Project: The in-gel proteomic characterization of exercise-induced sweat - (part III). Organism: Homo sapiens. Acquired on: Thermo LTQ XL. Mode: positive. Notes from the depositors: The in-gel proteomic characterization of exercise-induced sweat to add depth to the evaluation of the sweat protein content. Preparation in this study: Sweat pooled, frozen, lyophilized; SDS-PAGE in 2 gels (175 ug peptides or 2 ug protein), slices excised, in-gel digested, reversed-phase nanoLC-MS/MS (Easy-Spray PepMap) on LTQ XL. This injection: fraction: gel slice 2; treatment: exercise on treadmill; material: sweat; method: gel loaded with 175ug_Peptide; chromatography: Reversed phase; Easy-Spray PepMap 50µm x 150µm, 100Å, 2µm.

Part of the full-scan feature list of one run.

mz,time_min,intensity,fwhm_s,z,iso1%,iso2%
1172.501,58.12,1.3e4,58,2,84,-
411.237,58.12,7.1e3,112,-,-,-
413.215,58.12,6.2e3,74,-,-,-
381.244,58.12,5.9e3,69,-,-,-
415.233,58.41,2.1e4,34,-,-,-
1521.790,58.41,1.8e4,79,-,-,-
680.467,58.68,5.2e3,44,-,-,-
737.503,59.00,1.2e4,29,1,45,-
388.340,59.00,1.6e3,57,-,-,-
795.545,59.16,1.3e4,29,-,-,-
845.524,59.16,8.0e3,39,1,43,-
707.455,59.16,4.2e3,29,-,-,-
683.398,59.16,8.5e2,68,-,-,-
449.288,59.33,6.0e3,39,-,-,-
765.498,59.33,2.0e3,29,-,-,-
509.272,59.33,1.7e3,68,-,-,-
727.424,59.33,5.0e2,68,-,-,-
757.471,59.49,1.3e4,49,1,39,-
911.629,59.49,1.0e4,58,1,34,-
801.498,59.49,6.0e3,49,1,45,10
823.540,59.49,3.1e3,39,-,-,-
405.261,59.49,2.4e3,68,-,-,-
419.316,59.65,8.6e3,49,1,24,-
727.461,59.65,4.2e3,29,-,-,-
550.628,59.65,2.3e3,59,-,-,-
609.361,59.65,1.3e3,29,-,-,-
648.647,59.65,1.2e3,39,1,50,-
357.283,59.65,7.5e2,58,-,-,-
361.236,59.65,6.6e2,58,-,-,-
486.503,59.65,6.1e2,54,-,-,-
500.519,59.65,5.5e2,54,-,-,-
756.650,59.65,5.2e2,39,-,-,-
475.364,59.98,3.9e3,54,-,-,-
352.340,60.14,3.8e3,64,-,-,-
639.629,60.14,3.3e3,54,-,-,-
414.237,60.14,7.3e2,84,-,-,-
405.322,60.14,4.3e2,54,-,-,-
507.513,60.25,1.6e3,54,-,-,-
508.517,60.25,1.0e3,35,-,-,-
369.352,60.25,6.6e2,64,-,-,-
523.472,60.25,5.1e2,84,-,-,-
371.102,60.39,4.4e3,31,-,-,-
383.332,60.39,3.3e3,50,1,33,-
768.539,60.39,2.6e3,34,-,-,-
429.089,60.39,2.5e3,40,-,-,-
367.993,60.39,2.2e3,31,-,-,-
367.337,60.39,1.5e3,40,-,-,-
607.176,60.39,1.2e3,40,-,-,-
531.145,60.39,1.2e3,60,-,-,-
551.504,60.39,1.0e3,54,-,-,-
603.535,60.39,9.2e2,54,-,-,-
360.029,60.39,8.2e2,76,-,-,-
357.068,60.39,8.1e2,40,-,-,-
803.229,60.39,6.8e2,25,-,-,-
355.264,60.55,1.6e3,40,-,-,-
841.398,60.65,5.4e3,52,1,39,-
1298.809,60.65,4.5e3,62,-,-,-
1345.586,60.65,4.1e3,42,-,-,-
1299.059,60.65,3.7e3,52,-,-,-
1306.060,60.65,3.1e3,52,2,113,-
1306.812,60.65,3.1e3,47,-,-,-
1732.077,60.65,2.9e3,22,-,-,-
580.285,60.65,2.9e3,32,-,-,-
1741.411,60.65,2.6e3,52,-,-,-
1200.017,60.65,2.3e3,22,-,-,-
1344.919,60.65,1.8e3,32,-,-,-
1312.304,60.65,1.1e3,32,-,-,-
399.291,60.65,1.0e3,50,-,-,-
727.355,60.65,9.7e2,42,-,-,-
397.276,60.81,6.2e3,61,1,21,-
383.296,60.81,4.8e3,52,-,-,-
1103.538,60.81,3.4e3,52,1,62,-
1299.311,60.81,2.7e3,42,-,-,-
1068.527,60.81,2.6e3,42,-,-,-
1421.672,60.81,1.7e3,52,-,-,-
784.376,60.81,1.6e3,32,-,-,-
1579.139,60.81,1.5e3,42,-,-,-
1315.547,60.81,1.5e3,32,-,-,-
1309.046,60.81,1.3e3,32,-,-,-
1011.504,60.81,1.2e3,32,-,-,-
447.221,60.81,1.0e3,32,-,-,-
1317.051,60.81,9.6e2,32,-,-,-
412.046,60.81,5.4e2,32,-,-,-
395.260,60.92,7.4e3,52,1,19,58
365.286,60.92,5.4e3,62,-,-,-
379.265,60.92,4.4e3,52,-,-,-
534.253,60.92,2.8e3,42,-,-,-
374.304,60.92,2.2e3,62,-,-,-
647.338,60.92,1.5e3,42,-,-,-
874.467,60.92,1.1e3,32,-,-,-
1390.732,61.08,2.1e4,29,2,90,-
1112.987,61.08,2.0e4,29,-,-,-
441.298,61.08,1.6e4,126,1,29,-
1390.482,61.08,8.1e3,29,2,262,-
457.273,61.08,5.8e3,52,-,-,-
1113.586,61.08,4.5e3,39,-,-,-
1819.736,61.08,3.3e3,39,-,-,-
1408.461,61.08,3.3e3,39,-,-,-
1404.717,61.08,3.2e3,49,-,-,-
376.299,61.08,3.0e3,46,-,-,-
367.302,61.08,2.0e3,46,-,-,-
878.439,61.25,2.1e4,70,1,43,11
1394.730,61.25,2.0e4,49,1,53,-
1113.186,61.25,1.7e4,39,-,-,-
1395.231,61.25,1.5e4,61,1,25,-
1112.786,61.25,1.4e4,49,-,-,-
1394.479,61.25,1.4e4,49,2,162,-
1115.784,61.25,1.4e4,49,1,55,-
1116.585,61.25,1.2e4,59,-,-,-
1113.385,61.25,9.5e3,49,-,-,-
360.325,61.25,9.0e3,56,-,-,-
1398.729,61.25,8.2e3,56,2,92,-
1119.383,61.25,7.4e3,66,-,-,-
1045.567,61.25,6.1e3,66,1,44,-
1398.478,61.25,5.7e3,49,2,149,-
664.343,61.25,5.7e3,62,-,-,-
758.418,61.25,5.5e3,65,-,-,-
1201.694,61.25,4.6e3,73,1,71,-
1404.471,61.25,4.2e3,39,-,-,-
1400.973,61.25,3.7e3,39,-,-,-
636.348,61.25,2.5e3,59,-,-,-
590.327,61.25,2.4e3,61,-,-,-
1123.575,61.25,2.3e3,56,-,-,-
1123.774,61.25,2.3e3,39,-,-,-
779.370,61.41,2.0e4,70,1,33,-
1116.185,61.41,1.9e4,59,-,-,-
1115.985,61.41,1.8e4,59,1,32,-
1116.385,61.41,1.7e4,59,-,-,-
551.259,61.41,9.4e3,61,-,-,-
1119.183,61.41,6.2e3,56,1,49,37
1118.983,61.41,6.0e3,56,1,68,-
932.482,61.41,5.5e3,70,1,50,-
409.221,61.41,5.1e3,68,-,-,-
409.273,61.41,4.3e3,56,-,-,-
1516.451,61.41,2.8e3,39,-,-,-
1127.171,61.41,2.7e3,39,-,-,-
523.264,61.41,2.7e3,49,-,-,-
1570.823,61.41,2.3e3,61,-,-,-
1121.573,61.41,2.3e3,61,-,-,-
1420.674,61.41,1.9e3,39,-,-,-
1119.583,61.58,9.3e3,66,-,-,-
1119.784,61.58,8.0e3,66,-,-,-
413.267,61.58,7.9e3,73,1,34,-
991.524,61.58,6.7e3,70,1,66,-
1399.479,61.58,6.5e3,49,1,68,-
437.215,61.58,5.9e3,77,-,-,-
1394.229,61.58,3.7e3,49,-,-,-
1118.781,61.58,3.7e3,56,-,-,-
366.141,61.58,3.3e3,56,-,-,-
1404.213,61.58,3.3e3,39,-,-,-
1314.777,61.58,2.5e3,65,-,-,-
1398.225,61.58,1.9e3,49,-,-,-
1780.854,61.74,3.3e3,26,-,-,-
1644.908,61.74,2.5e3,25,-,-,-
1586.756,61.91,5.1e3,15,-,-,-
1120.568,61.91,5.0e3,66,-,-,-
1118.583,61.91,3.8e3,45,-,-,-
1578.647,61.91,3.8e3,17,-,-,-
1177.590,61.91,3.3e3,56,-,-,-
1296.642,61.91,3.1e3,45,-,-,-
1585.645,61.91,2.7e3,27,-,-,-
1291.631,61.91,2.4e3,65,-,-,-
1115.583,61.95,5.5e3,66,-,-,-
1584.984,61.95,3.9e3,21,-,-,-
1585.093,61.96,4.9e3,6,-,-,-
845.450,61.96,3.2e3,70,-,-,-
1583.535,62.00,8.6e3,36,-,-,-
377.063,62.00,1.7e3,5,-,-,-
1586.988,62.01,5.8e3,17,-,-,-
666.286,62.01,3.9e3,70,-,-,-
355.081,62.02,4.7e3,16,-,-,-
356.894,62.02,1.7e3,23,-,-,-
374.855,62.09,2.0e3,19,-,-,-
392.865,62.14,1.5e3,12,-,-,-
352.873,62.18,2.2e3,27,-,-,-
370.883,62.21,3.4e3,36,-,-,-
350.877,62.21,2.7e3,39,-,-,-
358.890,62.32,2.2e3,15,-,-,-
417.772,62.43,1.0e3,8,-,-,-
376.900,62.44,6.7e3,31,-,-,-
352.794,62.52,1.5e3,17,-,-,-
420.993,62.62,1.5e3,20,-,-,-
1521.777,62.66,1.2e3,9,-,-,-
1521.754,62.74,1.5e3,7,-,-,-
680.829,62.79,9.7e2,10,-,-,-
401.789,62.82,1.6e3,13,-,-,-
434.761,63.03,1.0e3,13,-,-,-
358.890,63.05,1.1e3,11,-,-,-
356.894,63.12,1.2e3,21,-,-,-
376.845,63.19,1.1e3,13,-,-,-
420.993,63.42,1.5e3,27,-,-,-
441.298,63.44,1.2e3,31,-,-,-
401.790,63.52,1.3e3,20,-,-,-
394.302,63.52,1.0e3,24,-,-,-
392.843,63.58,9.6e2,20,-,-,-
368.845,63.72,1.3e3,16,-,-,-
401.984,63.74,1.1e3,11,-,-,-
374.854,63.74,9.3e2,9,-,-,-
